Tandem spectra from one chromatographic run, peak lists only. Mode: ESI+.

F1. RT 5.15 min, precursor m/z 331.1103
105.0314 <24.9>, 113.0568 <7.1>, 121.0257 <42.4>, 149.0563 <100.0>,
150.0599 <8.7>, 165.0508 <45.0>, 166.0536 <4.5>

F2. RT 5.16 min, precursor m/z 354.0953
105.0318 <56.4>, 178.9952 <46.3>, 197.0058 <45.1>, 215.0201 <86.4>,
247.0918 <23.1>, 267.1126 <36.8>, 335.1756 <24.9>, 351.2079 <35.6>,
354.0967 <100.0>

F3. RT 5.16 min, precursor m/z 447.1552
83.0486 <7.8>, 105.0311 <27.5>, 149.0197 <27.2>, 149.0558 <100.0>,
150.0596 <17.1>, 163.0113 <9.3>, 163.0721 <14.0>, 215.0220 <8.0>,
229.0647 <17.8>, 327.1365 <19.2>, 337.0162 <89.4>, 338.0217 <8.1>,
393.0781 <64.6>, 394.0828 <7.9>

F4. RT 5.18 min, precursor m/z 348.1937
105.0306 <10.4>, 113.0568 <100.0>, 121.0260 <25.0>, 149.0559 <23.7>,
150.0593 <4.1>, 165.0509 <33.2>, 215.0187 <6.2>

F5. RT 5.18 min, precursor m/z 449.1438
83.0488 <9.7>, 149.0216 <14.2>, 149.0568 <77.0>, 163.0123 <9.7>,
215.0198 <17.4>, 229.0654 <16.2>, 285.0555 <9.3>, 313.0891 <11.0>,
327.1330 <23.9>, 337.0167 <100.0>, 338.0208 <16.9>, 393.0792 <92.7>,
394.0825 <15.1>, 447.2656 <10.8>

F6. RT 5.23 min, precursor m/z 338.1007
105.0335 <46.9>, 123.0779 <15.8>, 131.0455 <22.5>, 133.0984 <15.0>,
149.0551 <50.3>, 157.0825 <28.6>, 160.9863 <16.4>, 163.0712 <17.8>,
175.0712 <18.9>, 178.9969 <28.4>, 197.0063 <44.6>, 215.0160 <44.8>,
336.2124 <45.0>, 338.0970 <100.0>

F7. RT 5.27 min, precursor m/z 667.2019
227.1375 <12.3>, 335.2137 <5.0>, 337.0974 <100.0>, 338.0990 <21.7>,
353.0914 <93.1>, 354.0963 <18.6>, 489.2047 <4.7>, 549.2206 <8.5>,
609.2400 <19.4>

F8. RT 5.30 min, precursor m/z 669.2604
169.0965 <9.6>, 227.1357 <21.0>, 287.1590 <7.6>, 337.0966 <25.8>,
353.0916 <22.4>, 369.1596 <6.9>, 409.1519 <6.4>, 429.1804 <13.7>,
489.2037 <13.9>, 549.2194 <29.8>, 550.2222 <8.6>, 609.2378 <65.2>,
610.2408 <20.8>, 669.2590 <100.0>

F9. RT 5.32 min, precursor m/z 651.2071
337.0974 <100.0>, 338.1006 <21.0>, 409.1530 <10.7>, 410.1559 <11.7>

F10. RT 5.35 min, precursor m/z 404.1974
85.0274 <8.8>, 93.0676 <14.9>, 105.0310 <12.9>, 105.0672 <100.0>,
106.0711 <9.5>, 111.0401 <7.4>, 121.0622 <79.2>, 129.0518 <15.5>,
149.0567 <16.8>, 197.0076 <10.2>, 215.0181 <16.9>, 267.0428 <5.9>,
285.0576 <8.8>, 296.0873 <5.8>

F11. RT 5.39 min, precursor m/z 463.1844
105.0318 <2.1>, 149.0562 <4.7>, 163.0726 <2.1>, 219.0505 <2.5>,
233.0643 <2.2>, 243.0772 <12.9>, 244.0819 <3.1>, 283.0204 <2.1>,
341.1479 <7.7>, 347.1023 <11.3>, 348.1071 <3.9>, 460.3287 <2.5>,
461.2855 <3.5>, 463.1825 <100.0>

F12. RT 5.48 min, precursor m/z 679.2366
337.0966 <46.8>, 338.1005 <9.1>, 365.1274 <100.0>, 366.1314 <21.6>

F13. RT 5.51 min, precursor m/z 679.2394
337.0975 <53.5>, 338.0994 <10.7>, 365.1277 <100.0>, 366.1307 <25.5>

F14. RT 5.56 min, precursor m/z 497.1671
149.0584 <8.6>, 197.0098 <5.2>, 215.0162 <11.6>, 233.0701 <22.2>,
249.0405 <4.7>, 261.1025 <44.9>, 262.1013 <5.9>, 267.0452 <7.7>,
277.0579 <6.6>, 285.0566 <19.9>, 303.0226 <5.2>, 381.0818 <15.3>,
407.0456 <5.9>, 497.1656 <100.0>

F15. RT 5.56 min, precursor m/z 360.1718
105.0314 <77.7>, 106.0342 <5.1>, 149.0553 <6.2>, 163.0716 <100.0>,
164.0746 <5.4>, 209.0556 <7.7>, 215.0161 <7.5>

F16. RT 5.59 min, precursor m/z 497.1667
89.0526 <7.0>, 105.0317 <5.0>, 129.0508 <10.6>, 149.0564 <6.0>,
197.0071 <9.3>, 215.0159 <6.0>, 233.0714 <5.9>, 261.1028 <41.3>,
267.0470 <10.8>, 277.0626 <12.2>, 285.0590 <10.4>, 303.0171 <4.0>,
409.0505 <4.4>, 497.1647 <100.0>

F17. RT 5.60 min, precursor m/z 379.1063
105.0302 <8.7>, 149.0561 <16.5>, 197.0129 <5.9>, 215.0180 <10.8>,
285.0594 <6.6>, 377.2259 <6.7>, 379.1055 <100.0>

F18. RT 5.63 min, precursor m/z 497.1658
105.0309 <2.5>, 197.0076 <3.0>, 215.0163 <3.5>, 233.0731 <12.7>,
261.1030 <21.0>, 262.1103 <1.6>, 267.0516 <2.8>, 285.0564 <5.9>,
303.0280 <2.4>, 305.0921 <2.9>, 381.0861 <8.0>, 382.0887 <2.3>,
495.1919 <1.8>, 497.1660 <100.0>

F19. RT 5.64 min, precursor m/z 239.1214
95.0475 <11.6>, 105.0308 <100.0>, 106.0346 <4.5>, 163.0719 <24.1>

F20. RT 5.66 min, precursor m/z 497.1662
149.0591 <1.5>, 157.0787 <1.6>, 215.0189 <2.3>, 233.0718 <26.4>,
234.0766 <2.8>, 261.1037 <4.6>, 267.0495 <1.5>, 285.0602 <1.3>,
305.0937 <1.8>, 381.0853 <23.4>, 382.0895 <5.6>, 497.1663 <100.0>

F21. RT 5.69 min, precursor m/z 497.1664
129.0484 <2.8>, 233.0721 <34.0>, 234.0751 <4.0>, 261.1019 <5.0>,
277.0620 <7.5>, 285.0537 <2.1>, 381.0844 <27.9>, 382.0874 <6.9>,
497.1660 <100.0>

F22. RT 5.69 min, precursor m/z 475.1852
105.0311 <34.9>, 149.0221 <8.1>, 149.0562 <100.0>, 150.0610 <7.8>,
161.0325 <6.3>, 163.0717 <26.0>, 193.0811 <7.2>, 257.0917 <7.1>,
262.1046 <6.0>, 355.1621 <8.2>, 361.1158 <8.5>, 415.1724 <9.3>,
473.3047 <4.5>, 475.1875 <7.0>

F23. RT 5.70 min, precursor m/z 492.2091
105.0314 <29.3>, 129.0489 <8.7>, 149.0201 <10.4>, 149.0553 <100.0>,
163.0691 <29.2>, 193.0796 <8.6>, 215.0158 <8.5>, 233.0729 <40.4>,
267.0470 <7.7>, 277.0597 <9.0>, 285.0586 <10.7>, 334.0809 <5.8>,
381.0844 <35.9>, 489.3137 <6.3>

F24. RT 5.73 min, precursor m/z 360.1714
105.0309 <79.3>, 133.0250 <10.0>, 149.0571 <21.4>, 150.0574 <5.4>,
163.0709 <100.0>, 197.0103 <10.3>, 215.0197 <13.5>, 358.2677 <4.8>

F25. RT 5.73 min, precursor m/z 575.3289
125.0932 <9.9>, 171.0970 <5.5>, 189.1058 <15.6>, 227.1222 <11.0>,
261.1031 <54.2>, 262.1082 <5.2>, 337.0959 <100.0>, 338.0988 <22.0>,
365.1262 <23.7>, 366.1266 <4.8>, 369.2167 <6.3>, 387.2278 <10.7>,
415.2222 <7.3>, 557.3185 <4.6>

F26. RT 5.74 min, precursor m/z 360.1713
105.0310 <84.6>, 121.0247 <5.8>, 149.0560 <16.5>, 163.0706 <100.0>,
164.0745 <14.8>, 179.0642 <4.3>, 197.0108 <8.2>, 215.0186 <9.7>

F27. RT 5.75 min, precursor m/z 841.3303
195.1096 <4.0>, 221.1255 <3.3>, 279.1717 <4.2>, 280.1687 <3.2>,
339.1858 <5.9>, 541.2205 <3.5>, 601.2484 <9.2>, 661.2743 <5.4>,
721.2823 <11.2>, 722.2925 <6.5>, 781.3069 <36.4>, 782.3087 <19.4>,
783.3090 <4.5>, 841.3267 <100.0>

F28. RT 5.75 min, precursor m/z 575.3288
125.0925 <5.3>, 171.1007 <4.4>, 189.1051 <7.3>, 227.1217 <13.3>,
233.0750 <4.6>, 261.1029 <62.0>, 262.1051 <9.6>, 337.0958 <100.0>,
338.0985 <20.4>, 339.1029 <4.4>, 365.1276 <31.1>, 366.1329 <7.3>,
369.2126 <4.4>, 387.2264 <4.4>

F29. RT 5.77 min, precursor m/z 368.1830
95.0844 <4.9>, 105.0313 <15.1>, 134.9816 <23.4>, 149.0556 <7.3>,
152.9910 <86.6>, 153.9981 <5.5>, 162.9753 <62.6>, 180.9848 <100.0>,
181.9894 <5.5>, 197.0088 <5.9>, 198.9945 <13.2>, 215.0189 <7.7>,
255.0486 <5.8>, 366.1306 <9.9>

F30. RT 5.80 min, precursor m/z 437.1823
105.0324 <7.9>, 135.0375 <3.5>, 149.0574 <9.0>, 197.0066 <5.7>,
215.0176 <8.1>, 267.0494 <7.3>, 303.1120 <5.7>, 369.1860 <5.2>,
371.2020 <7.5>, 435.2627 <10.3>, 437.1815 <100.0>

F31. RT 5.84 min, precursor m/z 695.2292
337.0955 <28.4>, 338.0984 <6.5>, 381.1209 <100.0>, 382.1243 <28.7>,
383.1308 <4.0>

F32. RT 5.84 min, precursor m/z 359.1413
105.0314 <65.2>, 106.0338 <11.7>, 121.0253 <67.1>, 122.0299 <6.5>,
149.0546 <8.0>, 163.0706 <100.0>, 164.0738 <13.2>, 179.0653 <48.9>,
180.0690 <4.0>, 197.0059 <7.1>, 215.0152 <4.7>, 285.0592 <4.8>

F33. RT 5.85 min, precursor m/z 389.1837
91.0498 <4.3>, 105.0390 <5.5>, 113.0579 <6.6>, 119.0460 <100.0>,
120.0505 <12.3>, 137.0555 <8.3>, 149.0545 <4.0>, 163.0658 <4.5>,
215.0172 <8.4>, 233.0685 <6.3>, 389.1885 <26.9>

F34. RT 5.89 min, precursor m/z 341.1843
105.0315 <87.5>, 106.0343 <9.0>, 163.0706 <100.0>, 215.0170 <6.5>,
285.1182 <7.6>, 341.1837 <46.7>

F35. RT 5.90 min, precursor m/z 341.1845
105.0306 <100.0>, 149.0544 <4.6>, 163.0710 <77.4>, 164.0721 <4.9>,
197.0042 <5.8>, 285.1241 <7.5>, 339.1042 <4.4>, 341.1842 <49.9>

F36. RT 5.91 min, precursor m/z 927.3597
305.1831 <3.3>, 365.2023 <5.8>, 425.2198 <4.5>, 426.2248 <1.6>,
687.2787 <3.1>, 747.3092 <3.3>, 748.3035 <2.9>, 807.2662 <2.0>,
807.3195 <8.5>, 808.3273 <2.7>, 867.3417 <24.9>, 868.3451 <11.8>,
869.3503 <5.1>, 927.3617 <100.0>

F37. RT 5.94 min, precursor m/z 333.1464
105.0305 <24.5>, 149.0559 <100.0>, 150.0597 <11.0>, 215.0179 <4.6>

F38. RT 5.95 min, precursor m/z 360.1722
105.0312 <88.0>, 105.0667 <4.9>, 121.0254 <48.2>, 149.0566 <10.4>,
163.0714 <100.0>, 164.0744 <15.9>, 179.0654 <25.2>, 180.0750 <6.3>,
197.0071 <7.3>, 215.0179 <4.5>

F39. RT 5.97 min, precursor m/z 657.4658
189.1081 <9.6>, 227.1214 <29.7>, 337.0963 <57.1>, 338.0999 <84.4>,
339.1020 <84.9>, 340.1050 <49.6>, 341.1850 <18.3>, 369.1876 <12.7>,
397.2119 <12.4>, 451.0329 <10.2>, 469.0375 <38.7>, 619.2108 <100.0>,
620.2113 <34.7>, 637.2141 <13.0>

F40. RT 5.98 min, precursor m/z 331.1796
105.0310 <26.9>, 149.0557 <100.0>, 150.0594 <10.7>, 215.0171 <4.6>

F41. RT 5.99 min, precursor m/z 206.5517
56.9676 <4.1>, 77.0379 <17.7>, 95.0468 <18.1>, 105.0324 <100.0>,
106.0364 <9.0>, 116.9987 <5.4>, 150.9791 <11.3>, 160.9860 <24.8>,
178.9972 <38.7>, 197.0075 <60.7>, 198.0082 <4.6>

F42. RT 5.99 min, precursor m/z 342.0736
95.0477 <5.6>, 105.0312 <100.0>, 106.0343 <7.4>, 149.0557 <66.6>,
150.0602 <7.1>, 150.9804 <17.6>, 163.0712 <11.6>, 168.9896 <8.5>,
176.9945 <4.9>, 195.0048 <9.1>, 212.9796 <15.5>, 238.9934 <20.1>,
265.0071 <6.4>, 283.0191 <19.9>

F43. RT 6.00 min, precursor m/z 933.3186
469.0358 <7.9>, 619.2103 <100.0>, 620.2131 <35.6>, 621.2121 <11.2>,
637.2203 <11.1>

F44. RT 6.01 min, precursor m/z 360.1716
105.0315 <48.7>, 106.0325 <6.0>, 121.0245 <4.4>, 149.0555 <100.0>,
150.0577 <9.1>, 163.0697 <16.9>, 164.0715 <4.7>

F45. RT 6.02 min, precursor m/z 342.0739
95.0465 <5.2>, 105.0312 <100.0>, 106.0350 <7.0>, 149.0561 <62.1>,
150.9805 <14.8>, 163.0704 <10.1>, 168.9897 <6.2>, 195.0051 <9.5>,
212.9786 <15.0>, 220.9838 <4.6>, 230.9882 <5.7>, 238.9941 <20.0>,
265.0056 <5.0>, 283.0191 <19.2>

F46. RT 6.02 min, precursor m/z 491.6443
105.0311 <39.4>, 149.0559 <62.5>, 150.0591 <6.1>, 197.0070 <6.9>,
215.0168 <10.4>, 267.0472 <6.1>, 285.0573 <8.4>, 334.0882 <100.0>,
335.0908 <12.4>, 371.0714 <13.0>, 389.0813 <9.0>, 475.0951 <30.0>,
476.0981 <8.7>

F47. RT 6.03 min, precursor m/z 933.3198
469.0359 <7.8>, 619.2103 <100.0>, 620.2135 <36.5>, 621.2123 <10.9>,
637.2200 <10.7>

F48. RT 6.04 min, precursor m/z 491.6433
105.0308 <45.6>, 149.0556 <68.2>, 150.0590 <7.3>, 178.9966 <4.7>,
197.0067 <7.8>, 215.0166 <11.6>, 267.0463 <7.7>, 285.0565 <9.5>,
334.0875 <100.0>, 335.0901 <12.8>, 371.0705 <13.9>, 389.0807 <9.4>,
475.0941 <32.1>, 476.0973 <9.3>

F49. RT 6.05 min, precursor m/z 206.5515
77.0381 <14.7>, 95.0453 <25.3>, 105.0319 <92.9>, 106.0313 <7.3>,
116.9973 <7.4>, 150.9805 <20.0>, 160.9861 <39.9>, 165.9884 <5.9>,
168.9896 <12.9>, 178.9965 <47.4>, 180.0016 <6.4>, 197.0060 <100.0>

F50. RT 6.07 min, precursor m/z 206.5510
56.9669 <4.5>, 77.0373 <18.4>, 95.0472 <19.5>, 105.0312 <100.0>,
106.0354 <5.6>, 150.9806 <11.1>, 160.9861 <12.8>, 178.9955 <39.9>,
197.0061 <50.2>, 198.0095 <4.9>

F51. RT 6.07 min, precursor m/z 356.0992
105.0309 <47.7>, 119.0461 <10.2>, 149.0553 <100.0>, 150.0592 <4.4>,
178.9964 <5.0>, 197.0072 <8.3>, 215.0157 <13.3>, 285.0552 <6.7>,
311.0714 <7.6>

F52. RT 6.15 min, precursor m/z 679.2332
337.0952 <50.9>, 338.0993 <9.1>, 365.1259 <100.0>, 366.1294 <22.8>

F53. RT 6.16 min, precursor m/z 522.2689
105.0297 <9.4>, 106.0454 <4.0>, 149.0556 <100.0>, 150.0584 <11.3>,
193.0805 <9.0>, 261.1018 <5.3>, 333.0876 <6.6>, 337.1216 <5.6>,
337.2656 <37.4>, 338.2690 <8.1>, 403.1201 <4.3>

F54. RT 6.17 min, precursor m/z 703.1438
149.0553 <5.7>, 285.0565 <6.0>, 337.0963 <4.7>, 389.0376 <13.5>,
390.0383 <4.1>, 391.0334 <5.0>, 407.0453 <100.0>, 408.0499 <15.9>,
409.0439 <25.7>

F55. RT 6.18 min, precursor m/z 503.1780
105.0311 <11.1>, 149.0555 <100.0>, 150.0592 <11.1>

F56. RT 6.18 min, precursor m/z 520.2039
105.0310 <11.4>, 149.0554 <100.0>, 150.0588 <11.1>, 184.0681 <59.5>,
185.0702 <4.1>, 193.0811 <7.5>, 337.1185 <4.9>, 337.2644 <8.4>

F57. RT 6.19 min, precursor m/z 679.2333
337.0953 <52.3>, 338.0985 <10.0>, 365.1260 <100.0>, 366.1284 <21.3>,
387.0655 <9.5>, 405.0742 <6.1>

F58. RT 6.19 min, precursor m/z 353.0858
93.0660 <6.3>, 105.0317 <11.2>, 149.0563 <6.7>, 149.1296 <4.5>,
197.0041 <10.3>, 215.0173 <11.6>, 233.0716 <100.0>, 234.0748 <14.8>,
285.0518 <8.3>, 337.1937 <7.7>, 351.2099 <7.4>

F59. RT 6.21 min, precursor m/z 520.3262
124.9965 <4.1>, 149.0557 <23.5>, 184.0679 <100.0>, 185.0716 <6.7>

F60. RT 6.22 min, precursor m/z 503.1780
105.0312 <18.4>, 149.0555 <100.0>, 150.0591 <11.2>, 193.0796 <4.4>,
282.0757 <9.6>, 373.2178 <4.2>

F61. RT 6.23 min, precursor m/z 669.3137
337.0950 <61.2>, 338.0962 <13.1>, 353.0853 <4.5>, 355.2057 <22.1>,
371.2002 <8.7>, 373.2158 <100.0>, 374.2193 <18.7>, 391.2249 <31.5>,
392.2304 <7.7>, 669.3132 <15.9>

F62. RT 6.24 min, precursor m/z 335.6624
105.0304 <85.3>, 106.0344 <14.5>, 149.0552 <100.0>, 150.0580 <46.0>,
178.9958 <17.2>, 197.0057 <35.7>, 215.0156 <54.3>, 233.0276 <4.9>,
267.0515 <4.9>, 285.0539 <7.0>

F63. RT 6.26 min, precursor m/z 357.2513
105.0315 <18.7>, 149.0558 <7.2>, 163.0701 <21.2>, 174.9850 <3.8>,
197.0060 <2.7>, 215.0185 <4.2>, 223.0547 <3.0>, 231.0493 <4.2>,
249.0575 <15.3>, 267.0667 <2.7>, 355.2095 <4.6>, 355.2753 <6.7>,
357.2517 <100.0>

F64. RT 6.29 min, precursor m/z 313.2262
105.0308 <39.1>, 149.0552 <100.0>, 150.0590 <6.0>, 313.2266 <12.2>

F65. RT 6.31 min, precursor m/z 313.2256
105.0307 <38.5>, 149.0554 <100.0>, 150.0584 <7.6>, 313.2257 <15.4>

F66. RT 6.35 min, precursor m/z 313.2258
105.0307 <34.2>, 149.0552 <100.0>, 150.0587 <5.8>, 313.2260 <11.9>

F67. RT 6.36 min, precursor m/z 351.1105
85.1004 <7.4>, 89.0556 <6.0>, 105.0306 <21.6>, 109.0604 <6.9>,
133.0833 <9.1>, 149.0556 <10.2>, 197.0058 <11.5>, 215.0163 <7.9>,
329.1931 <8.2>, 349.1898 <7.1>, 349.2256 <5.3>, 351.1101 <100.0>

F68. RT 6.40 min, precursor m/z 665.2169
337.0938 <84.6>, 338.0972 <14.1>, 351.1098 <100.0>, 352.1141 <18.6>,
663.4139 <8.3>

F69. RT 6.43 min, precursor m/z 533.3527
105.0307 <7.6>, 149.0551 <100.0>, 150.0590 <10.1>, 193.0807 <12.4>,
531.3494 <5.3>, 533.3533 <49.3>

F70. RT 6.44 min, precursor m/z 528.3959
83.0809 <7.0>, 89.0558 <9.6>, 95.0805 <8.6>, 105.0308 <7.9>,
109.0978 <7.2>, 133.0851 <10.2>, 149.0558 <39.6>, 173.0111 <8.9>,
278.0697 <8.3>, 339.2811 <37.5>, 340.2825 <100.0>, 341.2864 <39.0>,
353.2820 <7.4>, 525.1522 <7.9>

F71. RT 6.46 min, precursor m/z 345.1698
105.0301 <100.0>, 106.0326 <4.4>, 149.0549 <6.9>, 163.0706 <88.1>,
164.0735 <8.6>, 215.0177 <6.5>, 233.0455 <10.8>, 289.1092 <22.2>,
345.1695 <55.8>

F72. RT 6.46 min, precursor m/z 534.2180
105.0302 <8.8>, 149.0552 <100.0>, 150.0584 <10.6>, 193.0797 <8.9>,
531.3502 <6.2>

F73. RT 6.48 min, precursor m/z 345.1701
105.0303 <100.0>, 106.0330 <6.3>, 163.0700 <92.9>, 164.0737 <9.3>,
197.0048 <4.6>, 215.0175 <7.7>, 215.0384 <6.1>, 233.0480 <4.1>,
289.1086 <17.2>, 343.2121 <4.8>, 345.1699 <40.6>

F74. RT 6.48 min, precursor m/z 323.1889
109.0016 <13.4>, 136.9959 <100.0>, 137.9985 <4.4>, 155.0055 <12.8>,
211.0674 <6.5>, 215.0153 <5.7>

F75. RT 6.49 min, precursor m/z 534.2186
105.0310 <9.3>, 113.0566 <4.4>, 149.0551 <100.0>, 150.0571 <7.3>,
193.0795 <6.0>, 531.3503 <18.3>, 532.3572 <8.8>

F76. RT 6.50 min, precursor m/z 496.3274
86.0939 <5.1>, 104.1031 <24.4>, 105.0301 <7.8>, 124.9967 <5.1>,
149.0553 <4.0>, 184.0674 <100.0>, 185.0718 <6.4>, 261.1017 <7.9>,
267.0447 <4.5>, 313.2649 <4.9>, 496.3256 <18.1>

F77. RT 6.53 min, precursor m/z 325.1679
98.9809 <28.4>, 105.0310 <5.3>, 110.9801 <19.9>, 136.9947 <30.1>,
138.9750 <53.9>, 139.9805 <5.7>, 155.0037 <12.2>, 156.9851 <100.0>,
172.9460 <6.3>, 178.9961 <7.3>, 197.0052 <21.3>, 213.0449 <7.2>,
215.0159 <17.4>, 285.0602 <6.3>

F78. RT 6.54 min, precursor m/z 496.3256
86.0939 <7.0>, 104.1051 <14.4>, 105.1060 <4.7>, 124.9954 <6.4>,
133.0980 <4.6>, 149.0544 <4.3>, 184.0676 <100.0>, 215.0143 <5.6>,
261.0996 <8.7>, 267.0516 <5.4>, 285.0574 <6.6>, 303.0171 <6.4>,
496.3274 <16.5>

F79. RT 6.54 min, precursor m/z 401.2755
105.0325 <10.4>, 106.0363 <5.6>, 133.0616 <7.6>, 149.0546 <28.7>,
160.9839 <7.1>, 178.9958 <4.9>, 197.0093 <13.2>, 215.0167 <38.4>,
216.0181 <4.5>, 233.0229 <4.7>, 399.0563 <8.1>, 399.2957 <21.7>,
401.2765 <100.0>

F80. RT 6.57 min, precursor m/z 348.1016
105.0306 <100.0>, 106.0345 <12.1>, 149.0558 <52.8>, 160.9868 <8.8>,
163.0680 <11.0>, 164.0767 <7.0>, 178.9971 <20.7>, 197.0073 <32.7>,
215.0166 <65.1>, 233.0224 <6.9>, 267.0486 <5.1>, 285.0514 <4.7>,
345.0526 <5.9>

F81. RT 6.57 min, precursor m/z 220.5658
77.0369 <12.8>, 95.0477 <15.0>, 105.0314 <75.8>, 150.9798 <20.5>,
160.9852 <19.1>, 168.9888 <13.2>, 178.9963 <38.5>, 197.0049 <58.7>,
212.9775 <4.3>, 215.0159 <100.0>

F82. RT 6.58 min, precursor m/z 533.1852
105.0304 <100.0>, 106.0339 <7.3>, 163.0701 <75.0>, 164.0727 <10.0>,
178.9957 <5.5>, 197.0059 <7.4>, 215.0154 <11.4>, 362.1171 <78.7>,
363.1209 <9.4>, 399.0992 <11.1>, 503.1227 <99.8>, 504.1273 <32.3>,
505.1254 <5.6>, 521.1329 <12.8>

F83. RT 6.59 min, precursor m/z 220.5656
77.0370 <12.0>, 95.0471 <11.2>, 105.0315 <74.3>, 106.0349 <8.7>,
150.9799 <21.7>, 151.9810 <4.2>, 160.9855 <19.4>, 168.9894 <9.7>,
178.9965 <40.5>, 180.0009 <4.6>, 197.0067 <58.2>, 215.0166 <100.0>,
216.0215 <11.2>

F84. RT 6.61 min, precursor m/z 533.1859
105.0305 <97.4>, 106.0342 <7.4>, 163.0705 <67.5>, 164.0741 <11.6>,
197.0069 <9.3>, 215.0164 <9.7>, 359.0663 <6.7>, 362.1172 <78.7>,
363.1183 <10.6>, 399.0991 <14.5>, 503.1229 <100.0>, 504.1258 <31.5>,
521.1335 <10.5>, 531.3492 <23.7>

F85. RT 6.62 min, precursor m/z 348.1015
77.0374 <5.5>, 95.0468 <5.6>, 105.0303 <100.0>, 106.0345 <12.8>,
149.0549 <53.6>, 160.9861 <12.0>, 163.0701 <26.7>, 178.9950 <18.1>,
197.0060 <31.9>, 198.0067 <5.0>, 215.0161 <48.9>, 233.0233 <6.9>,
267.0463 <5.7>, 285.0525 <5.9>

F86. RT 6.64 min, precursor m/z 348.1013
77.0379 <8.0>, 105.0305 <100.0>, 106.0346 <10.8>, 149.0556 <33.6>,
160.9860 <11.8>, 163.0699 <11.8>, 178.9950 <11.8>, 197.0060 <35.1>,
215.0177 <43.7>, 345.0571 <6.9>, 345.1885 <7.7>

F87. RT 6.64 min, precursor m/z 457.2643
105.0314 <1.6>, 135.0389 <1.3>, 149.0554 <3.1>, 159.1150 <0.6>,
163.0702 <1.8>, 183.1133 <1.2>, 215.0153 <2.2>, 247.1240 <2.5>,
265.1345 <1.0>, 291.1506 <2.2>, 313.1525 <1.9>, 455.2610 <0.6>,
457.2636 <100.0>

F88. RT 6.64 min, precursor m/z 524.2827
104.1034 <4.6>, 184.0671 <100.0>, 185.0699 <4.8>, 339.2788 <51.4>,
340.2832 <17.4>, 522.3442 <5.8>

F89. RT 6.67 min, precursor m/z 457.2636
105.0314 <1.3>, 149.0540 <0.9>, 215.0153 <0.6>, 313.1530 <1.4>,
454.1792 <4.7>, 455.1775 <1.2>, 457.2633 <100.0>

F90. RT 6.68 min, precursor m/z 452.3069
89.0587 <15.0>, 105.0302 <77.7>, 145.1177 <27.4>, 149.0546 <40.6>,
155.0665 <67.1>, 157.0823 <16.2>, 163.0264 <22.1>, 163.0694 <14.1>,
181.0337 <21.4>, 215.0144 <27.3>, 285.0545 <22.4>, 295.0634 <100.0>,
311.0346 <28.2>, 317.1839 <17.1>

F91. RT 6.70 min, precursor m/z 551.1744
105.0305 <11.0>, 149.0549 <100.0>, 150.0585 <9.5>, 193.0791 <7.1>

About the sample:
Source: Homo sapiens
Mass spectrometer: maXis
Preparation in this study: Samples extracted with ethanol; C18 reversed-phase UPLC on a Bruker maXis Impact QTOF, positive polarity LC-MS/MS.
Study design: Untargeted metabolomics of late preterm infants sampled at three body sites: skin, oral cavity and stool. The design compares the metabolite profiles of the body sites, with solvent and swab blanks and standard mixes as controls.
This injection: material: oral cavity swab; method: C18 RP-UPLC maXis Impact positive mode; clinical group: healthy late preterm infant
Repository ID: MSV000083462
